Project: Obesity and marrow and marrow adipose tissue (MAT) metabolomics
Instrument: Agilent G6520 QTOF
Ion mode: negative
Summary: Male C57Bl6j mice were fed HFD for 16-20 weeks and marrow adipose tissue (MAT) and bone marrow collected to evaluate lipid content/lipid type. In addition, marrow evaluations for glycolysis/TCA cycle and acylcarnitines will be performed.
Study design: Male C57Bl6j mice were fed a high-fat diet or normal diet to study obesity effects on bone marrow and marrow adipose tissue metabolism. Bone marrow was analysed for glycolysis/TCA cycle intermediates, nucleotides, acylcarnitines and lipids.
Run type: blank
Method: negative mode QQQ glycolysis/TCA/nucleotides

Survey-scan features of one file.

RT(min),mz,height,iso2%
11.57,311.905,4.3e2,-
11.59,248.047,7.1e2,-
11.59,621.319,6.3e2,-
11.59,488.280,6.3e2,-
11.59,215.035,5.2e2,-
11.59,257.931,4.8e2,-
11.59,473.260,3.8e2,-
11.62,500.260,3.8e2,-
11.64,250.983,6.3e2,-
11.64,282.252,5.4e2,-
11.64,490.275,4.5e2,-
11.67,365.889,5.2e2,-
11.67,543.280,3.3e2,-
11.70,331.105,6.6e2,-
11.70,388.137,5.8e2,-
11.70,272.885,3.5e2,-
11.72,116.971,6.0e2,-
11.72,270.899,6.0e2,-
11.74,276.050,7.8e2,-
11.74,152.885,5.4e2,-
11.74,303.231,4.3e2,-
11.74,458.222,4.0e2,-
11.75,471.258,5.2e2,-
11.77,253.019,5.0e2,-
11.77,517.284,4.1e2,-
11.79,488.280,7.3e2,-
11.79,250.979,6.7e2,-
11.79,663.350,5.1e2,-
11.80,463.266,5.5e2,-
11.80,473.268,4.2e2,-
11.80,280.234,3.9e2,-
11.80,543.296,3.4e2,-
11.82,472.252,7.5e2,-
11.82,396.861,5.3e2,-
11.82,150.887,4.5e2,-
11.84,119.035,7.2e2,-
11.84,130.087,6.7e2,-
11.84,289.909,6.4e2,-
11.84,304.065,6.3e2,-
11.84,153.870,5.5e2,-
11.84,253.011,5.2e2,-
11.85,209.934,7.3e2,-
11.85,306.071,4.3e2,-
11.85,460.234,3.5e2,-
11.87,198.953,5.9e2,-
11.87,531.287,4.6e2,-
11.87,474.235,3.5e2,-
11.87,505.276,3.5e2,-
11.89,585.341,5.0e2,-
11.89,661.374,4.0e2,-
11.90,462.266,4.4e2,-
11.90,330.085,3.6e2,-
11.90,500.255,3.5e2,-
11.92,341.032,7.8e2,-
11.92,241.217,5.8e2,-
11.92,348.871,5.0e2,-
11.92,415.178,3.8e2,-
11.94,329.094,7.8e2,-
11.94,270.895,4.6e2,-
11.94,304.061,4.5e2,-
11.94,112.049,4.1e2,-
11.95,501.264,6.7e2,-
11.95,330.920,4.8e2,-
11.95,663.353,3.3e2,-
11.97,488.274,6.9e2,-
11.97,529.291,6.6e2,-
11.97,621.322,5.9e2,-
11.97,367.066,5.4e2,-
11.97,486.258,5.3e2,-
11.97,261.055,4.7e2,-
11.97,365.890,4.3e2,-
11.97,152.883,4.2e2,-
11.99,388.131,6.6e2,-
11.99,445.232,5.0e2,-
11.99,474.243,4.3e2,-
12.00,253.218,6.2e2,-
12.00,275.055,3.7e2,-
12.02,306.074,6.2e2,-
12.02,136.892,5.6e2,-
12.02,112.051,5.4e2,-
12.02,270.903,5.1e2,-
12.02,531.297,3.3e2,-
12.04,502.257,5.6e2,-
12.04,471.942,4.8e2,-
12.04,390.125,4.3e2,-
12.04,294.890,4.1e2,-
12.04,269.247,3.9e2,-
12.04,517.271,3.8e2,-
12.05,257.931,5.3e2,-
12.05,372.136,3.9e2,-
12.07,250.033,5.5e2,-
12.07,471.258,5.4e2,-
12.07,277.145,4.9e2,-
12.09,545.286,4.4e2,-
12.09,543.289,3.7e2,-
12.09,241.221,3.5e2,-
12.10,136.891,6.8e2,-
12.10,272.885,5.0e2,-
12.10,446.231,3.9e2,-
12.10,293.892,3.6e2,-
